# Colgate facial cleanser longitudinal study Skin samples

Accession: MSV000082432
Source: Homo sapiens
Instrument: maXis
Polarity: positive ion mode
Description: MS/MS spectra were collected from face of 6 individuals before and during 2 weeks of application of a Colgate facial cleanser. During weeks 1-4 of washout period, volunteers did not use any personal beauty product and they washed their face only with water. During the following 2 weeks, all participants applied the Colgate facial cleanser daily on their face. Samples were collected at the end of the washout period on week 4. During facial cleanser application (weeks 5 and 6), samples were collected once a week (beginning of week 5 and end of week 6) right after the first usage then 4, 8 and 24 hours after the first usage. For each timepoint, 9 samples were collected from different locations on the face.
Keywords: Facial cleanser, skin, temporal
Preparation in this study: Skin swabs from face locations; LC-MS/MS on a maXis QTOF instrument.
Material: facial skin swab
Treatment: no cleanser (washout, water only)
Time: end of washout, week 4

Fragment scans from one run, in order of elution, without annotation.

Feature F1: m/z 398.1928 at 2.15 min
strong (>30%): 398.1943
medium (5-30%): 112.0891 193.0849 209.0790 211.1005 290.1920 300.1691 308.1977 334.1740 337.1777 352.1841
weak (<5%): 190.0572 243.0306 380.1835

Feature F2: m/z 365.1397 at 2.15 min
strong (>30%): 167.0687 168.0727 233.1680 363.1630 365.1387
medium (5-30%): 121.0394 132.0912 159.0937 184.0808 195.0355 202.1235 261.1615 297.1207 331.0726

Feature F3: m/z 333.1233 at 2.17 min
strong (>30%): 149.0589 167.0692 188.0717 205.0977
medium (5-30%): 123.0819 137.0635 144.0648 145.0817 151.0676 159.0910 173.1268 198.0761 225.2211 286.9282

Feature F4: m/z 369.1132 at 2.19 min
strong (>30%): 324.1857 369.1143
medium (5-30%): 110.0735 115.0449 156.0623 191.1520 252.0327 254.1054 264.2100 287.1292 309.1789 327.2285 367.1477 367.1872

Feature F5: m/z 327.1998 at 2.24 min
strong (>30%): 84.0839 115.0886 133.0880 169.0645 169.1356 182.8893 197.1262 206.0916 211.1426 215.1475 231.1158 273.0981 285.2771 325.1666

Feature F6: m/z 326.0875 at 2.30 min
strong (>30%): 133.0865 177.1086 326.0889
medium (5-30%): 89.0563 118.0917 123.0826 128.0355 169.0309 176.0719 190.0931 208.0958 221.1396 280.0795 285.2756

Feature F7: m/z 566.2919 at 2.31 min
strong (>30%): 566.2881
medium (5-30%): 167.0634 181.0474 251.1223 258.1161 273.0626 283.1317 305.1492 309.1084 309.1283 310.1424 325.1222 342.0898 403.2271

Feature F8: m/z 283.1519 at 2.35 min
strong (>30%): 283.1503
medium (5-30%): 123.0443 141.0890 265.1466
weak (<5%): 107.0467 121.0829 127.1133 197.1357 203.1468 208.1105 237.1484 248.1405 266.2508 281.1466

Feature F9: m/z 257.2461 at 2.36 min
strong (>30%): 86.0945 114.0884 115.0724 125.1268 135.1227 183.1068 183.2032 193.0794 221.1201 223.1402 230.0876 233.0711 238.2205 253.0536

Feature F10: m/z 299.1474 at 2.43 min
strong (>30%): 109.0955 133.0493 173.0984 185.0576 187.0805 191.1104 203.0715 204.0732 245.1190 246.1606 257.2496 263.1265 297.1295 299.1498

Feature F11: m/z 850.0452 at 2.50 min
strong (>30%): 807.9960 850.0418
medium (5-30%): 227.9314 248.9125 297.9284 319.9230 320.9182 359.9487 431.9481 543.9556 563.9605 579.1903 675.9846 808.9944

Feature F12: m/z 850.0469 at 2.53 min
strong (>30%): 808.0004 850.0394
medium (5-30%): 319.9349 327.0853 543.9572 583.9777 605.2178 675.9781 808.9976
weak (<5%): 219.1044 245.9413 254.9799 389.2462 471.9632

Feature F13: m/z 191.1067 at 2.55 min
strong (>30%): 149.0629 173.0946 191.1042
medium (5-30%): 85.0235 119.0468 120.0725 131.0516 131.0882 146.1048 174.1035 174.9684

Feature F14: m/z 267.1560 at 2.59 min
strong (>30%): 249.1117 267.1562
medium (5-30%): 159.0807 249.1482 250.1147
weak (<5%): 97.1008 145.0940 185.1267 187.0785 204.0763 219.1029 226.0992 233.1118 237.1129

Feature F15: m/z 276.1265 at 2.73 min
strong (>30%): 241.1408 276.1277
medium (5-30%): 125.0995 162.0968 195.0972 199.1091 211.0628 213.1131 215.1273 223.1380 233.1608 254.1852 257.0776 259.1052

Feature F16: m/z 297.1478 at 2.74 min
strong (>30%): 120.0876 127.1130 199.0721 211.0766 212.0697 213.0836 237.0859 261.1568 277.1194 279.1403 280.1314 295.1224 295.1468
medium (5-30%): 184.1012

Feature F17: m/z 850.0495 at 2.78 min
strong (>30%): 808.0001 808.9977 850.0505
medium (5-30%): 243.9381 249.1077 506.1305 523.9657 543.9630 563.9604 635.9997 655.9823 675.9657 676.0035 810.0165

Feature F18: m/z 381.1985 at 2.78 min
strong (>30%): 381.1946
medium (5-30%): 106.0518 139.0748 149.0614 210.1170 267.1301 329.1302 343.2524 345.1910 362.1659 363.1531 363.1861 379.1481 379.1832

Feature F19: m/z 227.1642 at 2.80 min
strong (>30%): 124.0828 191.1451 209.1482 227.1606
medium (5-30%): 123.0793 126.0978 167.1421 172.9556 177.0635 191.1754 192.1448 200.0754 203.0596 211.1000

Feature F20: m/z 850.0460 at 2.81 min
strong (>30%): 808.0001
medium (5-30%): 151.0416 249.1125 253.0636 268.1281 319.9325 359.9459 429.1105 505.1202 543.9540 563.9604 605.2250 675.9763 808.9990

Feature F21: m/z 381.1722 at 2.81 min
strong (>30%): 345.1379 363.1540 364.1574 379.1780
medium (5-30%): 97.0668 121.0419 163.1094 165.0889 192.1049 207.0702 233.1182 249.1108 256.1350 263.0933

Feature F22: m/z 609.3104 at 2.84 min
strong (>30%): 609.3112
medium (5-30%): 249.1083 307.1518
weak (<5%): 147.0453 221.1429 223.0567 279.1271 325.1736 351.1769 365.1927 393.0951 443.1676 606.2453 607.2319

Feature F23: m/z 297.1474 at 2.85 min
strong (>30%): 105.0735 151.0413 223.1101 237.0899 257.2437 279.1363 297.1448
medium (5-30%): 157.1216 177.0859 181.0655 211.0756 251.1945 261.1329 264.1179

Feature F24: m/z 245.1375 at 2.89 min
strong (>30%): 245.1349
medium (5-30%): 103.0742 108.0511 109.0917 110.0584 181.1202 189.1094 203.0636 208.1146 210.1153 211.1314 227.1264 228.1233
weak (<5%): 125.1034

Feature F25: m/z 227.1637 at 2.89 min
strong (>30%): 127.1132 151.1118 209.1515 227.1667
medium (5-30%): 99.9700 119.0800 123.0781 161.9642 166.1335 173.1345 181.9612 209.0331 209.0895 209.1898

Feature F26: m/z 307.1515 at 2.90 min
strong (>30%): 307.1531
medium (5-30%): 99.0451 101.0613 127.0324 134.0709 136.0813 171.0114 179.0909 205.0069 228.1285 237.1590 271.0193 289.1380 291.1714

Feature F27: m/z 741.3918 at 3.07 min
strong (>30%): 741.3860
medium (5-30%): 167.0751 205.0839 217.0876 234.0114 235.0907 236.0801 265.1057 304.1782 339.1607 445.1788 473.1594 603.2109 723.4482

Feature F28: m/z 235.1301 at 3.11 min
strong (>30%): 235.1308
medium (5-30%): 86.0945 95.0883 103.0563 157.0609 159.0797 173.0637 175.0770 176.1107 193.0829 206.0317 217.1084 218.0744

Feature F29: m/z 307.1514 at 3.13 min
strong (>30%): 307.1499
weak (<5%): 118.0849 120.0824 137.0084 153.0036 156.0898 189.1125 223.1160 239.1112 244.1727 249.1072 261.1141 289.1580 305.1387

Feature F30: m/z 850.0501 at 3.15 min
strong (>30%): 808.0018
medium (5-30%): 309.1685 317.9332 319.9327 331.1136 343.1049 359.9454 471.9627 523.9515 552.0096 563.9638 675.9811 808.9994 850.0558
